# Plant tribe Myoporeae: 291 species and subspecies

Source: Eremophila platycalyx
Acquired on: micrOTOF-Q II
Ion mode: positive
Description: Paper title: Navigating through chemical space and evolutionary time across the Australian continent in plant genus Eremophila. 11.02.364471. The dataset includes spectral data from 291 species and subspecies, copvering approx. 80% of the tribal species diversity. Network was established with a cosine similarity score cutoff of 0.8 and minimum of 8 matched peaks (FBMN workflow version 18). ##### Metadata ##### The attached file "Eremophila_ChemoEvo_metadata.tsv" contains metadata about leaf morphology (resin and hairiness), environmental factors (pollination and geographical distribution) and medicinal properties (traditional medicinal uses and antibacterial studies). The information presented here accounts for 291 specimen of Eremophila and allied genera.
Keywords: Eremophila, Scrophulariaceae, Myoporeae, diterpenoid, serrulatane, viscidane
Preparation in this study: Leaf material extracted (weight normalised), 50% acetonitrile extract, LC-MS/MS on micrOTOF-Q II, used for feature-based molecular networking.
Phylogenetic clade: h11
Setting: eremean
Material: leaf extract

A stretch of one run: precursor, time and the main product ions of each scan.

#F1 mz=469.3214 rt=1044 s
{"peakList": {"81.070": 1, "163.110": 1, "175.149": 1, "177.125": 1, "177.161": 1, "187.146": 2, "189.164": 4, "190.162": 1, "205.164": 1, "215.136": 1, "217.161": 3, "219.137": 1, "227.175": 1, "231.176": 1, "233.154": 4, "235.168": 4, "263.171": 1, "263.225": 1, "271.214": 1, "317.217": 1, "318.211": 1, "405.305": 2, "406.313": 1, "423.320": 10, "424.322": 3, "425.332": 1, "451.313": 3, "469.328": 100}}

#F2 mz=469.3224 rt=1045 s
{"peakList": {"83.049": 1, "109.104": 1, "133.108": 1, "171.112": 1, "175.145": 1, "177.127": 2, "178.126": 1, "189.165": 3, "205.153": 2, "206.158": 1, "207.179": 1, "213.165": 1, "215.138": 1, "217.153": 2, "218.162": 1, "229.156": 1, "233.153": 5, "235.171": 3, "245.216": 1, "261.150": 1, "271.200": 1, "317.211": 1, "387.304": 1, "405.316": 2, "423.327": 11, "424.332": 4, "451.315": 1, "469.328": 100}}

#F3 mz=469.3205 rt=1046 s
{"peakList": {"81.067": 8, "119.085": 16, "121.101": 11, "135.112": 11, "148.145": 8, "163.110": 10, "173.128": 7, "175.151": 13, "187.150": 12, "189.165": 60, "191.144": 11, "205.155": 28, "207.175": 10, "217.160": 24, "218.209": 7, "229.152": 10, "233.152": 32, "234.153": 7, "235.169": 45, "271.202": 14, "291.184": 10, "317.207": 15, "405.316": 16, "406.319": 7, "423.321": 100, "424.323": 21, "451.328": 14, "452.325": 11}}

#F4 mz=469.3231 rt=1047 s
{"peakList": {"95.083": 1, "111.085": 1, "123.074": 1, "173.131": 2, "175.156": 1, "177.126": 1, "187.139": 1, "189.164": 4, "190.162": 2, "191.145": 1, "191.182": 1, "205.154": 3, "207.178": 2, "215.144": 2, "217.153": 5, "233.151": 3, "235.168": 4, "236.173": 1, "271.195": 2, "317.213": 1, "392.870": 1, "405.314": 2, "406.319": 1, "423.323": 13, "424.329": 3, "451.310": 2, "453.320": 1, "469.328": 100}}

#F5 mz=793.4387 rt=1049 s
{"peakList": {"109.065": 11, "145.102": 9, "149.132": 9, "159.116": 7, "161.102": 7, "163.109": 7, "165.126": 9, "187.141": 7, "203.183": 7, "211.142": 7, "227.178": 15, "245.186": 7, "255.204": 9, "267.217": 15, "273.216": 14, "285.221": 15, "286.227": 10, "287.214": 7, "301.192": 7, "301.232": 7, "303.226": 100, "304.231": 21, "351.194": 19, "369.202": 50, "370.209": 11, "671.432": 12, "689.427": 12, "690.447": 7}}

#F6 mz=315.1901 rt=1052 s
{"peakList": {"67.053": 11, "69.066": 4, "79.058": 4, "81.069": 4, "109.100": 100, "110.103": 6, "189.086": 11, "207.098": 15, "229.114": 5, "231.098": 4, "261.184": 5, "315.186": 4}}

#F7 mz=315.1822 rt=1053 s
{"peakList": {"67.053": 18, "68.058": 4, "69.071": 4, "79.053": 5, "81.069": 4, "109.100": 100, "110.100": 9, "151.084": 4, "177.101": 4, "179.094": 5, "189.087": 5, "191.069": 4, "203.097": 4, "207.102": 23}}

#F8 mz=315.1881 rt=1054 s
{"peakList": {"67.054": 17, "69.070": 7, "81.073": 7, "109.099": 100, "110.101": 8, "189.088": 6, "199.082": 5, "207.099": 16, "229.116": 8, "245.113": 7, "287.200": 6, "315.189": 5}}

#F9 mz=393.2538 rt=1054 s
{"peakList": {"69.069": 25, "79.053": 18, "81.069": 76, "83.085": 16, "91.054": 17, "93.070": 52, "95.086": 100, "105.070": 21, "107.085": 64, "109.101": 62, "119.087": 32, "121.100": 78, "123.117": 50, "133.099": 26, "135.118": 47, "145.102": 15, "147.116": 40, "149.130": 51, "159.118": 25, "161.133": 19, "163.147": 34, "173.132": 18, "175.148": 25, "187.148": 22, "189.160": 20, "215.179": 28, "271.238": 19, "376.266": 15}}

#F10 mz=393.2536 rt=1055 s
{"peakList": {"69.069": 21, "79.054": 22, "81.070": 69, "91.054": 17, "93.070": 38, "95.086": 100, "105.070": 33, "107.086": 74, "109.101": 67, "119.085": 38, "121.102": 71, "123.117": 60, "133.100": 36, "135.116": 49, "137.130": 17, "145.102": 17, "147.116": 43, "149.132": 58, "159.116": 18, "161.131": 34, "163.149": 42, "173.132": 18, "175.146": 28, "187.146": 27, "189.164": 17, "201.163": 25, "215.178": 33, "271.239": 22}}

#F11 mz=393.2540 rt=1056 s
{"peakList": {"67.054": 14, "69.069": 21, "81.069": 71, "83.085": 18, "93.069": 42, "95.085": 100, "105.070": 34, "107.085": 56, "109.101": 61, "119.086": 30, "121.101": 58, "123.117": 48, "133.100": 34, "135.116": 51, "137.132": 15, "145.100": 17, "147.117": 36, "149.132": 46, "159.118": 18, "161.132": 35, "163.147": 27, "173.131": 16, "175.148": 26, "187.147": 17, "189.163": 22, "201.163": 25, "215.179": 20, "271.242": 17}}

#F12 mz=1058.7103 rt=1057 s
{"peakList": {"1058.714": 100, "1059.006": 5}}

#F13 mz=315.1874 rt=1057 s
{"peakList": {"67.054": 19, "68.054": 4, "69.069": 4, "81.070": 8, "82.072": 3, "107.083": 3, "109.100": 100, "110.110": 7, "159.079": 3, "161.097": 4, "189.092": 8, "207.101": 17, "208.103": 4, "215.114": 4, "226.786": 3, "228.848": 3, "231.098": 7, "243.128": 3, "245.123": 4, "259.133": 3, "269.188": 3, "315.192": 9}}

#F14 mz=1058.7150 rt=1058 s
{"peakList": {"634.726": 4, "1058.724": 100}}

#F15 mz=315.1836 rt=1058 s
{"peakList": {"67.053": 17, "81.067": 4, "83.081": 2, "107.087": 2, "109.101": 100, "110.103": 6, "172.091": 2, "189.089": 7, "207.103": 16, "207.157": 4, "208.106": 2, "213.112": 2, "229.115": 8, "231.100": 4, "232.099": 4, "245.108": 6, "245.144": 7, "259.135": 3}}

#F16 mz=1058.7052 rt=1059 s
{"peakList": {"285.228": 5, "393.260": 5, "1058.711": 100}}

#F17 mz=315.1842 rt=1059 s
{"peakList": {"67.054": 17, "81.068": 10, "91.051": 2, "95.054": 3, "109.101": 100, "110.104": 16, "143.086": 3, "161.093": 2, "163.110": 4, "175.078": 3, "189.087": 11, "189.122": 4, "201.869": 3, "205.085": 2, "205.118": 3, "207.102": 21, "208.106": 3, "229.133": 5, "231.105": 10, "232.106": 3, "233.123": 3, "242.144": 3, "243.130": 2, "245.112": 6}}

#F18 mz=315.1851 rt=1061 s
{"peakList": {"65.038": 2, "67.054": 17, "69.069": 3, "79.053": 1, "81.070": 7, "107.083": 1, "109.101": 100, "110.105": 10, "159.078": 2, "161.094": 3, "163.103": 1, "187.072": 1, "189.090": 9, "203.102": 1, "207.100": 15, "208.102": 2, "219.101": 1, "227.102": 1, "229.123": 1, "231.101": 5, "231.164": 1, "232.104": 1, "245.116": 2, "254.155": 1}}

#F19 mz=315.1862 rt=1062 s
{"peakList": {"67.054": 18, "69.069": 2, "81.069": 6, "107.085": 2, "109.101": 100, "110.103": 9, "161.092": 4, "187.070": 1, "189.090": 6, "207.100": 17, "208.105": 2, "229.123": 2, "231.099": 6, "245.114": 2}}

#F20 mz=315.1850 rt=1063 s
{"peakList": {"65.038": 2, "67.054": 16, "69.068": 1, "79.053": 1, "81.069": 7, "107.087": 1, "109.101": 100, "110.104": 7, "159.080": 1, "161.097": 2, "189.090": 6, "203.106": 1, "207.102": 15, "208.104": 3, "229.125": 2, "231.099": 7, "245.115": 1}}

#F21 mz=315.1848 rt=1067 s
{"peakList": {"67.054": 16, "69.069": 2, "81.069": 6, "109.101": 100, "110.104": 7, "143.087": 1, "161.094": 2, "189.091": 5, "203.106": 1, "207.101": 15, "208.106": 2, "231.100": 3, "245.117": 1}}

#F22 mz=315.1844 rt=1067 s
{"peakList": {"67.054": 16, "69.069": 2, "79.054": 1, "81.069": 6, "109.101": 100, "110.104": 8, "161.094": 2, "189.090": 7, "207.101": 14, "208.106": 2, "231.099": 4, "245.113": 2}}

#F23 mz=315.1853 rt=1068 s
{"peakList": {"67.054": 19, "68.056": 1, "69.069": 2, "81.069": 8, "107.083": 2, "109.101": 100, "110.104": 9, "143.083": 1, "159.079": 2, "161.095": 2, "187.074": 1, "189.090": 5, "207.100": 14, "208.102": 2, "231.102": 5, "232.105": 1, "245.118": 1}}

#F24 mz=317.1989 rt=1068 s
{"peakList": {"67.054": 17, "68.058": 2, "69.067": 2, "79.053": 1, "81.069": 6, "107.083": 2, "109.100": 100, "110.104": 20, "143.083": 1, "161.096": 3, "171.077": 1, "189.091": 5, "190.092": 3, "207.101": 15, "208.105": 5, "231.103": 5, "232.102": 3, "245.118": 1, "315.193": 2}}

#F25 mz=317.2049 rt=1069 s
{"peakList": {"65.037": 2, "67.054": 20, "68.058": 2, "69.070": 1, "79.054": 1, "81.069": 7, "82.071": 2, "93.069": 1, "107.085": 2, "109.101": 100, "110.104": 18, "144.087": 1, "161.095": 3, "162.098": 1, "171.117": 1, "174.071": 1, "189.088": 9, "190.090": 2, "203.111": 1, "207.100": 16, "208.105": 5, "213.100": 1, "229.119": 2, "231.099": 8, "232.105": 3, "245.110": 3, "287.203": 1, "315.191": 3}}

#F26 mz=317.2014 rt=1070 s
{"peakList": {"65.040": 1, "67.053": 20, "68.055": 3, "69.069": 1, "81.071": 6, "95.085": 1, "107.083": 2, "109.101": 100, "110.105": 17, "153.054": 2, "159.079": 1, "161.096": 4, "167.070": 1, "171.077": 1, "173.104": 1, "175.072": 1, "189.088": 7, "190.096": 1, "191.097": 1, "201.087": 1, "205.084": 2, "207.101": 16, "208.102": 6, "215.112": 1, "229.122": 2, "231.097": 6, "232.104": 2, "315.187": 2}}

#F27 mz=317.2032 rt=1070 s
{"peakList": {"67.053": 16, "69.070": 2, "81.071": 8, "82.073": 2, "83.084": 2, "95.085": 2, "105.067": 2, "107.085": 2, "108.088": 1, "109.101": 100, "110.104": 15, "143.089": 1, "153.057": 2, "161.095": 4, "189.091": 7, "190.092": 2, "191.108": 2, "192.106": 1, "207.101": 17, "208.102": 3, "217.077": 1, "219.095": 2, "229.122": 2, "231.098": 5, "232.104": 3, "245.119": 2, "246.116": 1, "315.198": 2}}

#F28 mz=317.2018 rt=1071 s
{"peakList": {"67.054": 17, "68.058": 2, "69.069": 2, "79.053": 2, "81.070": 6, "82.073": 1, "95.087": 1, "107.088": 1, "109.101": 100, "110.103": 21, "111.110": 1, "143.106": 1, "161.099": 2, "162.098": 2, "167.070": 1, "189.089": 7, "190.092": 2, "191.110": 2, "203.115": 1, "207.099": 16, "208.103": 6, "229.119": 2, "231.098": 6, "232.103": 2, "233.104": 1, "245.117": 3, "246.127": 1, "315.191": 3}}

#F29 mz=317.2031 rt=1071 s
{"peakList": {"67.053": 19, "68.057": 1, "69.070": 4, "81.069": 5, "107.087": 3, "109.101": 100, "110.104": 20, "119.082": 2, "145.097": 1, "153.052": 2, "161.097": 4, "167.069": 3, "174.067": 3, "187.075": 1, "189.090": 8, "190.097": 2, "191.104": 3, "192.069": 1, "193.080": 1, "207.101": 17, "208.106": 5, "219.122": 2, "229.120": 2, "231.101": 10, "232.104": 4, "233.107": 2, "245.111": 2, "315.197": 2}}

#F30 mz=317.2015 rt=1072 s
{"peakList": {"67.056": 13, "68.059": 2, "69.069": 2, "81.069": 5, "93.075": 1, "95.085": 3, "107.083": 3, "109.101": 100, "110.104": 17, "143.082": 2, "145.101": 2, "153.051": 2, "161.095": 4, "162.098": 2, "167.068": 1, "174.062": 1, "189.091": 9, "191.132": 1, "207.100": 15, "208.106": 3, "215.107": 1, "229.123": 2, "231.102": 8, "232.108": 3, "233.117": 2, "245.115": 3, "299.206": 1, "315.191": 2}}

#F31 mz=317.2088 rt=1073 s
{"peakList": {"67.054": 13, "68.059": 3, "69.069": 2, "81.071": 3, "95.085": 2, "109.101": 100, "110.106": 14, "133.104": 3, "161.100": 3, "167.076": 1, "177.085": 1, "185.104": 2, "189.088": 9, "190.096": 2, "191.109": 2, "193.086": 2, "205.085": 2, "207.102": 22, "208.102": 5, "213.133": 3, "215.116": 2, "219.103": 1, "229.119": 2, "231.102": 7, "232.109": 4, "245.116": 2, "315.190": 3, "317.208": 5}}

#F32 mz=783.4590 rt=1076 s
{"peakList": {"109.074": 7, "123.148": 7, "147.133": 5, "267.207": 8, "267.245": 7, "285.222": 16, "288.231": 7, "303.231": 100, "304.233": 29, "305.236": 6, "377.228": 7}}

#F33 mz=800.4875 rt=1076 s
{"peakList": {"99.100": 5, "117.069": 6, "161.135": 5, "179.145": 6, "207.150": 4, "227.173": 5, "267.215": 14, "285.220": 11, "285.260": 11, "301.210": 5, "303.230": 100, "304.232": 35, "306.239": 4, "311.182": 5, "377.229": 15, "481.239": 9, "661.420": 4, "679.442": 5, "679.497": 4}}

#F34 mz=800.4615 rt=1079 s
{"peakList": {"69.067": 4, "85.065": 6, "107.083": 5, "267.223": 7, "268.216": 5, "285.221": 23, "303.232": 100, "304.234": 26, "305.231": 5, "363.260": 4, "377.234": 4, "481.248": 5, "662.431": 4, "679.451": 5, "680.443": 4, "762.493": 4, "784.511": 4, "800.472": 6}}

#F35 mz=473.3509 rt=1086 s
{"peakList": {"109.101": 7, "135.115": 13, "147.120": 7, "163.143": 6, "165.154": 6, "173.129": 6, "175.147": 12, "189.163": 16, "192.208": 7, "201.158": 10, "203.178": 17, "205.158": 13, "205.189": 7, "207.177": 25, "208.173": 16, "215.170": 9, "229.195": 6, "247.172": 16, "249.180": 7, "391.330": 8, "391.366": 10, "409.357": 11, "425.326": 7, "427.354": 100, "428.353": 40, "429.347": 14, "437.345": 24, "437.406": 7}}

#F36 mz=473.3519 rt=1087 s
{"peakList": {"95.087": 9, "109.101": 10, "121.104": 17, "133.099": 8, "135.117": 13, "151.070": 9, "153.130": 8, "175.151": 8, "189.159": 32, "191.177": 8, "201.163": 19, "203.179": 14, "204.187": 7, "205.165": 13, "207.169": 25, "215.176": 13, "221.149": 7, "247.171": 15, "255.202": 7, "257.213": 11, "301.206": 14, "409.352": 10, "425.361": 7, "427.359": 100, "428.358": 34, "437.340": 13, "455.349": 11, "473.355": 11}}

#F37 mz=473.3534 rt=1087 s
{"peakList": {"151.075": 6, "187.150": 5, "189.162": 10, "190.169": 5, "191.172": 5, "193.154": 5, "201.158": 8, "203.186": 9, "205.156": 8, "205.190": 6, "207.172": 20, "208.170": 8, "231.144": 6, "247.170": 13, "249.184": 6, "263.205": 6, "301.221": 4, "303.271": 4, "391.310": 5, "409.340": 9, "427.355": 100, "428.359": 22, "429.354": 8, "429.413": 4, "437.335": 15, "438.345": 9, "455.335": 5, "456.355": 5}}

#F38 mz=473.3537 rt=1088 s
{"peakList": {"95.085": 6, "135.118": 8, "147.111": 5, "149.132": 5, "151.111": 5, "163.148": 7, "176.147": 5, "187.149": 13, "189.159": 12, "201.161": 10, "203.191": 5, "207.172": 39, "208.179": 7, "217.207": 5, "233.185": 4, "235.169": 8, "247.165": 14, "249.172": 10, "275.193": 6, "287.201": 5, "391.346": 5, "409.334": 6, "427.358": 100, "428.359": 28, "429.366": 9, "437.340": 17, "438.336": 8, "473.349": 7}}

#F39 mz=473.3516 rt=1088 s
{"peakList": {"95.087": 5, "121.100": 5, "124.129": 5, "133.100": 7, "135.114": 8, "175.150": 7, "187.152": 7, "189.161": 22, "201.162": 14, "203.175": 12, "205.158": 11, "207.173": 34, "207.207": 10, "208.179": 8, "217.187": 5, "229.191": 6, "235.198": 5, "247.171": 18, "261.193": 5, "287.200": 6, "301.211": 8, "409.338": 7, "427.355": 100, "428.356": 39, "429.359": 4, "437.335": 24, "438.343": 6, "473.346": 6}}

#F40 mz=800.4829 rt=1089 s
{"peakList": {"81.070": 3, "95.046": 3, "133.112": 3, "171.115": 2, "173.126": 4, "177.161": 3, "187.142": 2, "257.218": 5, "267.211": 5, "285.222": 14, "286.219": 5, "303.231": 100, "304.243": 16, "360.224": 3, "377.235": 7, "378.227": 4, "481.232": 6, "481.283": 4}}

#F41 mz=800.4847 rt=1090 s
{"peakList": {"81.070": 3, "96.093": 3, "97.097": 2, "107.100": 2, "123.116": 2, "125.101": 2, "133.106": 2, "159.110": 2, "161.134": 3, "173.143": 2, "179.133": 2, "219.101": 2, "225.165": 2, "227.166": 2, "242.202": 2, "259.208": 2, "267.209": 5, "267.256": 2, "285.221": 17, "286.224": 5, "303.230": 100, "304.235": 24, "305.248": 2, "349.251": 2, "359.224": 2, "377.230": 8, "378.242": 4, "481.247": 4}}

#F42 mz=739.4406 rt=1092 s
{"peakList": {"95.088": 7, "121.105": 7, "125.115": 6, "133.102": 5, "151.134": 7, "221.148": 9, "259.233": 6, "267.209": 12, "275.230": 9, "285.218": 15, "285.274": 6, "295.184": 7, "298.211": 8, "299.186": 7, "301.211": 14, "303.232": 100, "304.233": 18, "313.174": 8, "315.192": 12, "317.222": 6, "331.186": 16, "331.315": 7, "334.258": 6, "400.249": 7, "401.330": 6, "404.203": 6, "737.421": 11, "739.438": 6}}

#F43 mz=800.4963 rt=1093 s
{"peakList": {"95.082": 2, "123.117": 3, "133.105": 3, "161.129": 3, "173.126": 2, "199.146": 2, "215.203": 3, "227.201": 2, "229.153": 2, "241.193": 2, "259.205": 2, "267.215": 3, "285.216": 11, "286.220": 3, "303.229": 100, "304.235": 20, "305.238": 3, "314.240": 2, "359.219": 5, "377.232": 15, "378.229": 5, "463.225": 3, "481.230": 5, "679.436": 3, "783.443": 3}}

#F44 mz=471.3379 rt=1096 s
{"peakList": {"95.084": 3, "119.080": 3, "121.098": 6, "135.120": 4, "137.093": 4, "175.147": 8, "187.146": 5, "189.159": 7, "191.176": 12, "192.178": 4, "203.177": 4, "207.171": 7, "209.187": 3, "217.158": 9, "218.178": 3, "233.185": 3, "235.168": 100, "236.173": 12, "239.178": 3, "425.340": 12, "425.425": 4, "426.341": 5, "427.354": 6, "428.399": 5, "435.318": 5, "436.336": 3, "453.338": 7, "454.353": 4}}

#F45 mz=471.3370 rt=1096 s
{"peakList": {"95.085": 3, "109.103": 4, "121.101": 4, "123.112": 4, "135.114": 4, "149.131": 2, "175.148": 5, "187.148": 3, "189.162": 13, "191.181": 9, "192.178": 4, "203.182": 3, "205.162": 3, "209.185": 3, "217.158": 7, "221.189": 2, "233.219": 2, "235.168": 100, "236.173": 22, "263.164": 3, "263.212": 3, "407.326": 7, "425.344": 9, "426.344": 3, "435.345": 3, "436.310": 4, "453.329": 3, "454.367": 2}}

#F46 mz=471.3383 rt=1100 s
{"peakList": {"95.086": 3, "105.068": 3, "109.098": 4, "119.085": 4, "121.102": 3, "123.115": 3, "133.099": 2, "147.114": 3, "149.132": 2, "163.144": 2, "175.146": 4, "189.160": 5, "191.142": 2, "191.177": 12, "192.180": 2, "201.163": 2, "203.178": 3, "205.166": 3, "217.158": 5, "235.168": 100, "236.172": 20, "237.177": 3, "407.331": 2, "425.345": 6, "426.338": 3, "435.317": 3, "453.333": 3, "454.330": 2}}

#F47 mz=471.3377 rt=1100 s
{"peakList": {"95.087": 2, "109.100": 4, "123.118": 2, "133.102": 3, "135.116": 2, "161.129": 2, "163.145": 3, "175.148": 6, "176.152": 2, "189.163": 6, "190.168": 2, "191.179": 11, "192.184": 3, "193.157": 2, "203.170": 3, "207.171": 2, "209.188": 2, "217.158": 7, "233.191": 3, "235.168": 100, "236.173": 17, "263.161": 2, "407.332": 3, "425.341": 10, "425.406": 3, "426.337": 5, "435.326": 5, "453.328": 4}}

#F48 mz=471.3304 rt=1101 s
{"peakList": {"95.083": 3, "121.101": 4, "135.118": 2, "137.093": 2, "149.131": 2, "161.129": 2, "175.150": 4, "187.147": 3, "189.164": 4, "191.179": 14, "192.177": 3, "203.181": 2, "205.162": 2, "207.166": 4, "209.190": 3, "215.177": 3, "217.157": 8, "235.169": 100, "236.174": 18, "237.186": 3, "263.166": 2, "407.333": 4, "425.338": 8, "426.352": 3, "435.316": 4, "436.334": 3, "453.339": 3, "471.333": 5}}

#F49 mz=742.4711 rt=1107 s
{"peakList": {"109.104": 6, "131.089": 6, "163.143": 5, "171.115": 6, "177.134": 6, "179.149": 7, "195.160": 7, "199.141": 6, "203.138": 5, "255.220": 11, "256.215": 8, "270.241": 7, "283.204": 13, "301.220": 53, "302.216": 15, "303.232": 52, "304.231": 12, "304.289": 6, "319.227": 100, "320.231": 29, "358.848": 6, "405.225": 6, "425.306": 5, "707.440": 5, "707.495": 8, "725.450": 5}}

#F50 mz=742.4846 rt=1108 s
{"peakList": {"67.053": 4, "123.133": 5, "135.120": 4, "147.079": 4, "159.112": 4, "163.114": 5, "177.195": 4, "227.169": 4, "255.228": 5, "257.228": 5, "267.217": 4, "283.206": 7, "285.212": 12, "288.232": 4, "301.215": 39, "302.214": 12, "303.231": 39, "304.263": 7, "317.202": 7, "319.226": 100, "320.225": 25, "321.231": 6, "333.258": 5, "405.230": 4, "513.994": 5, "605.429": 4, "708.451": 6, "709.453": 4}}

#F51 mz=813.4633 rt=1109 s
{"peakList": {"81.068": 6, "95.085": 6, "117.075": 7, "121.098": 6, "161.136": 8, "199.146": 7, "258.221": 10, "267.212": 20, "267.263": 7, "268.213": 6, "274.247": 7, "285.232": 19, "286.223": 11, "301.216": 15, "303.231": 100, "304.234": 26, "309.216": 5, "321.244": 10, "391.310": 6, "493.233": 6, "511.317": 8, "795.460": 5}}
